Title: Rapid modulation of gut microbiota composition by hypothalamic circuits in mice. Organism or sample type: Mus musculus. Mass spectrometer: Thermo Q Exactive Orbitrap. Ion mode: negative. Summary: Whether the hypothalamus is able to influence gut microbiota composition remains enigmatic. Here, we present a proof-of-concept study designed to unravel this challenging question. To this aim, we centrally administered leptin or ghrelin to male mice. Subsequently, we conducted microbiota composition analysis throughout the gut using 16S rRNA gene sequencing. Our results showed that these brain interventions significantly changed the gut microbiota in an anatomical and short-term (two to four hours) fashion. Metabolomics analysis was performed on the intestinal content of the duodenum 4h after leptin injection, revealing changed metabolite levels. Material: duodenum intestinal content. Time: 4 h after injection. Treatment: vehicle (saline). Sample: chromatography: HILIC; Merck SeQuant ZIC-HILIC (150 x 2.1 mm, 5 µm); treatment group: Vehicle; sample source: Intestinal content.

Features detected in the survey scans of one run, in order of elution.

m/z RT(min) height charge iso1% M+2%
68.996 0.29 8.5e5 - - -
140.011 0.29 4.2e4 - - -
91.001 0.35 4.9e5 - - -
112.982 0.35 4.6e4 - - -
132.031 0.35 3.8e4 - - -
90.010 0.35 1.8e4 - - -
182.982 0.40 3.1e5 - - -
191.020 0.40 2.3e4 - - -
229.937 0.40 2.1e4 - - -
160.016 0.40 1.8e4 - - -
132.993 0.46 6.4e5 - - -
140.011 0.46 4.8e4 - - -
73.971 0.46 3.7e4 - - -
236.005 0.46 3.4e4 - - -
154.882 0.46 2.7e4 - - -
403.307 0.46 2.4e4 - - -
152.011 0.46 2.2e4 - - -
119.036 0.46 2.1e4 - - -
62.001 0.46 1.9e4 - - -
144.047 0.46 1.6e4 - - -
164.945 0.46 1.5e4 - - -
82.972 0.51 3.7e5 - - -
229.006 0.51 1.9e5 - - -
63.993 0.51 7.6e4 - - -
96.923 0.51 5.6e4 - - -
91.015 0.51 4.9e4 - - -
146.973 0.51 4.5e4 - - -
192.034 0.51 3.7e4 - - -
180.901 0.51 2.8e4 - - -
98.908 0.51 2.7e4 - - -
228.904 0.51 2.7e4 - - -
185.057 0.51 2.4e4 - - -
193.036 0.51 2.2e4 - - -
168.031 0.51 2.2e4 - - -
91.007 0.57 5.5e5 - - -
182.998 0.57 2.7e5 - - -
109.017 0.57 2.3e4 - - -
169.015 0.57 2.3e4 - - -
191.108 0.57 2.2e4 - - -
216.854 0.62 1.4e5 - - -
